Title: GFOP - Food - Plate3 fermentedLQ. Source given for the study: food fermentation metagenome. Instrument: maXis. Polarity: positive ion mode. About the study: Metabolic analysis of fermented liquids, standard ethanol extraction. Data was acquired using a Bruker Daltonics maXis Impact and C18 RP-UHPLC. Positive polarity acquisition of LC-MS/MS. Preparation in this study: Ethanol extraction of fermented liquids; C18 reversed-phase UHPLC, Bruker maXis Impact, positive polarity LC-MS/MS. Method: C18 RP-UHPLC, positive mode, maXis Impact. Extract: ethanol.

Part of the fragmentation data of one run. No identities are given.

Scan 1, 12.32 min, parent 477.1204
132.985 98
135.004 221
185.040 132
203.054 444
365.108 999
366.106 138
367.112 134

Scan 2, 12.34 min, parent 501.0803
160.035 29
162.051 27
185.045 113
203.054 230
365.107 999
366.111 115
387.089 30
498.585 34

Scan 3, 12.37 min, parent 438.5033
135.004 184
438.507 999

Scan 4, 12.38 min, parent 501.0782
158.966 29
160.034 56
185.043 150
186.049 32
203.053 410
226.953 31
365.107 999
366.106 115
497.572 39
498.576 35

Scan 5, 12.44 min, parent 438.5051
135.005 113
438.506 999

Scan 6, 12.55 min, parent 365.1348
158.966 37
185.042 206
203.055 999
204.055 81
243.100 60
365.135 784

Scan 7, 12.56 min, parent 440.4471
135.004 64
240.270 263
241.277 56
258.282 39
268.303 131
269.301 46
438.430 58
438.505 999

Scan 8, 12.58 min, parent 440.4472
135.002 99
213.243 52
240.269 391
241.273 62
268.298 293
269.303 87
438.502 999

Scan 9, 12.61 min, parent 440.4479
240.268 184
241.275 88
268.298 228
438.502 999

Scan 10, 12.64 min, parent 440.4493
135.004 96
204.986 49
438.505 999

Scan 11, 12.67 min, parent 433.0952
185.043 162
186.045 25
203.054 417
204.056 23
365.106 999
366.110 125
367.109 27

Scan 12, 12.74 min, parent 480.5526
140.073 25
203.042 30
207.018 20
240.271 45
254.287 55
258.280 37
365.107 52
366.108 21
464.521 23
480.552 999

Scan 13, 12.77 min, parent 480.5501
203.055 62
228.272 25
254.284 67
258.279 29
365.110 67
366.115 28
464.518 28
480.549 999

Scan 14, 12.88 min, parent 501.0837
135.006 32
185.042 111
203.053 368
365.107 999
366.111 246
367.113 34

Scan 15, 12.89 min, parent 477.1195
135.004 213
185.040 197
203.054 426
226.957 63
337.100 72
365.106 999
366.111 204

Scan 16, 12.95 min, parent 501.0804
135.004 24
160.034 31
185.041 121
203.053 322
204.052 29
226.950 24
365.107 999
366.075 29
366.112 155
497.587 27

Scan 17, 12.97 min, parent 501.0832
104.994 36
160.036 29
185.046 141
203.054 350
365.106 999
366.111 181
497.577 23
498.586 29

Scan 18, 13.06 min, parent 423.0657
185.045 168
203.053 512
204.051 35
365.107 999
366.110 166
367.110 71
421.215 60

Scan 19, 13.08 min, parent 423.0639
185.043 254
203.054 625
204.056 50
221.063 28
365.107 999
366.108 163
367.114 36

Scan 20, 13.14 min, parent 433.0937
90.978 151
158.964 200
184.889 61
185.043 146
203.053 447
204.059 35
226.952 118
365.106 999
366.109 156
367.113 35

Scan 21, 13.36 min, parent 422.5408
131.003 977
149.013 999
290.938 178
393.974 253

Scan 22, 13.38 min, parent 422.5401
112.991 164
131.003 667
149.013 999
167.022 506
393.967 144
415.968 140
